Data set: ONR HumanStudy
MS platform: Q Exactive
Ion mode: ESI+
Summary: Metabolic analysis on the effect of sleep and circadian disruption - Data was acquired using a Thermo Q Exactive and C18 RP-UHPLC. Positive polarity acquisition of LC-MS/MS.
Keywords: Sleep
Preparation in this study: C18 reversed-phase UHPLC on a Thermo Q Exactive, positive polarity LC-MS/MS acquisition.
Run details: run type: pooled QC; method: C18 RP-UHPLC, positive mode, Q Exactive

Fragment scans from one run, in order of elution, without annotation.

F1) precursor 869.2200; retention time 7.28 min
peak_mz	rel. int.
358.074	0.282
357.073	0.328
355.074	0.243
239.081	0.313
238.083	0.265
237.083	0.380
226.952	0.708
158.964	0.509
91.057	1.000
90.977	0.402

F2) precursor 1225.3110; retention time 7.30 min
peak_mz	rel. int.
361.030	0.166
358.074	0.161
357.075	0.269
356.076	0.114
355.075	0.118
299.066	0.439
285.011	0.122
167.057	0.124
91.057	1.000
73.048	0.305

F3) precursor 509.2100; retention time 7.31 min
peak_mz	rel. int.
374.244	0.213
373.232	0.740
328.236	0.176
327.226	0.947
238.912	0.050
224.027	0.046
158.966	0.071
147.189	0.040
124.146	0.043
90.977	1.000

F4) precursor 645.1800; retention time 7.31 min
peak_mz	rel. int.
452.108	0.070
374.936	0.064
374.242	0.288
373.233	1.000
328.234	0.233
327.226	0.584
267.090	0.062
158.966	0.103
146.067	0.061
90.977	0.811

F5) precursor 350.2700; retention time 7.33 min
peak_mz	rel. int.
350.267	1.000
311.129	0.327
305.267	0.076
304.260	0.857
283.091	0.090
90.977	0.097
85.019	0.056

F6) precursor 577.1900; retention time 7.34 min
peak_mz	rel. int.
556.309	0.074
537.849	0.061
374.242	0.291
373.233	1.000
328.232	0.095
327.226	0.732
313.894	0.055
170.170	0.054
142.166	0.056
90.977	0.807

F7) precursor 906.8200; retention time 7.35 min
peak_mz	rel. int.
868.852	0.046
594.770	0.038
510.791	0.049
430.921	0.071
362.931	0.137
294.943	0.055
226.951	1.000
226.931	0.069
158.964	0.622
90.976	0.492

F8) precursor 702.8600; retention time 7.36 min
peak_mz	rel. int.
362.933	0.072
294.938	0.143
227.956	0.018
226.951	1.000
226.931	0.051
159.969	0.018
158.964	0.725
91.923	0.013
90.977	0.807
77.878	0.014

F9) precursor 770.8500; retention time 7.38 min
peak_mz	rel. int.
500.736	0.021
430.916	0.027
362.927	0.154
313.310	0.020
294.938	0.144
226.951	1.000
226.931	0.051
226.140	0.020
158.964	0.655
90.977	0.627

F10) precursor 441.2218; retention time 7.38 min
peak_mz	rel. int.
392.168	0.043
384.964	0.045
374.241	0.144
373.232	0.682
357.937	0.046
328.235	0.196
327.226	0.775
239.732	0.048
158.966	0.146
90.977	1.000

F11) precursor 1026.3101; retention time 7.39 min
peak_mz	rel. int.
518.341	0.030
508.926	0.033
490.395	0.059
359.032	0.036
311.100	0.029
299.064	0.057
238.085	0.140
237.079	1.000
91.058	0.167
62.982	0.041

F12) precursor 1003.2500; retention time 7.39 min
peak_mz	rel. int.
361.025	0.204
357.067	0.303
356.071	0.206
355.069	0.181
301.058	0.239
299.060	0.235
287.006	0.177
285.008	0.178
91.057	1.000
73.047	0.254

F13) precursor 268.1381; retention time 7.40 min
peak_mz	rel. int.
223.120	0.026
195.123	0.064
158.964	0.311
132.989	0.027
98.985	0.027
91.981	0.019
90.977	1.000
89.060	0.040
73.029	0.265
64.978	0.025

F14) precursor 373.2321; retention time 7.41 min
peak_mz	rel. int.
373.235	0.202
328.230	0.246
327.226	0.800
284.952	0.028
280.112	0.030
255.060	0.029
185.224	0.029
158.966	0.057
90.977	1.000

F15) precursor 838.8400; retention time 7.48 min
peak_mz	rel. int.
430.920	0.033
362.933	0.109
299.186	0.024
294.943	0.107
227.959	0.026
226.951	1.000
226.931	0.064
158.964	0.604
90.976	0.506
73.029	0.037

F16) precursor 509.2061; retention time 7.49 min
peak_mz	rel. int.
505.400	0.048
503.828	0.055
374.243	0.223
373.785	0.053
373.232	0.795
328.233	0.096
327.226	0.910
161.201	0.042
158.966	0.053
90.977	1.000

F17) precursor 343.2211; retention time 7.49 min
peak_mz	rel. int.
343.222	1.000
303.157	0.042
299.197	0.149
241.989	0.042
107.968	0.183
90.977	0.214
77.007	0.042
60.037	0.034

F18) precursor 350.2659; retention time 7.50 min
peak_mz	rel. int.
350.268	1.000
311.129	0.301
305.265	0.233
304.259	0.638
220.219	0.063
138.868	0.068
106.951	0.078
90.977	0.143

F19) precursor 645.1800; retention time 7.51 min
peak_mz	rel. int.
441.229	0.072
406.330	0.065
386.064	0.082
385.705	0.076
373.233	1.000
328.234	0.148
327.227	0.798
306.897	0.069
154.984	0.072
90.976	0.969

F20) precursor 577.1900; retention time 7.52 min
peak_mz	rel. int.
491.947	0.062
374.238	0.163
373.232	1.000
328.233	0.101
327.226	0.973
158.966	0.095
104.929	0.061
100.855	0.061
90.976	0.973
80.020	0.055

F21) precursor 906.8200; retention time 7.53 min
peak_mz	rel. int.
430.922	0.064
362.930	0.080
355.073	0.078
299.066	0.140
294.942	0.124
285.012	0.064
226.951	1.000
158.964	0.555
91.058	0.116
90.977	0.416

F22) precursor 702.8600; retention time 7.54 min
peak_mz	rel. int.
386.874	0.015
362.925	0.089
333.769	0.012
294.943	0.138
227.957	0.026
226.951	1.000
226.931	0.046
158.964	0.709
141.930	0.014
90.977	0.749

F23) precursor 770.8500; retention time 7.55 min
peak_mz	rel. int.
450.385	0.021
430.917	0.020
362.934	0.109
294.939	0.134
291.189	0.019
226.951	1.000
226.931	0.051
179.047	0.020
158.964	0.693
90.977	0.657

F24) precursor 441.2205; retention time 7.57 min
peak_mz	rel. int.
400.661	0.058
374.242	0.175
373.232	0.761
328.234	0.185
327.226	0.649
250.864	0.044
158.966	0.167
146.987	0.046
90.976	1.000
59.061	0.163

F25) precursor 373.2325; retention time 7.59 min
peak_mz	rel. int.
373.237	0.198
328.230	0.185
327.226	0.942
271.262	0.026
158.965	0.038
118.051	0.024
90.977	1.000
90.898	0.022
79.872	0.020
71.080	0.021

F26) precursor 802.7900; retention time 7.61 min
peak_mz	rel. int.
679.030	0.063
469.257	0.063
464.092	0.069
294.942	0.111
232.124	0.070
226.951	1.000
158.964	0.732
113.043	0.056
104.138	0.057
90.977	0.778

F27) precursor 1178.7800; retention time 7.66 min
peak_mz	rel. int.
566.897	0.013
498.911	0.031
430.914	0.094
362.926	0.104
294.943	0.048
227.957	0.019
226.951	1.000
226.931	0.050
158.964	0.382
90.977	0.303

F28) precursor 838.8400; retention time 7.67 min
peak_mz	rel. int.
498.899	0.011
431.915	0.011
430.914	0.111
362.926	0.170
294.938	0.052
227.954	0.027
226.951	1.000
159.967	0.011
158.964	0.521
90.977	0.435
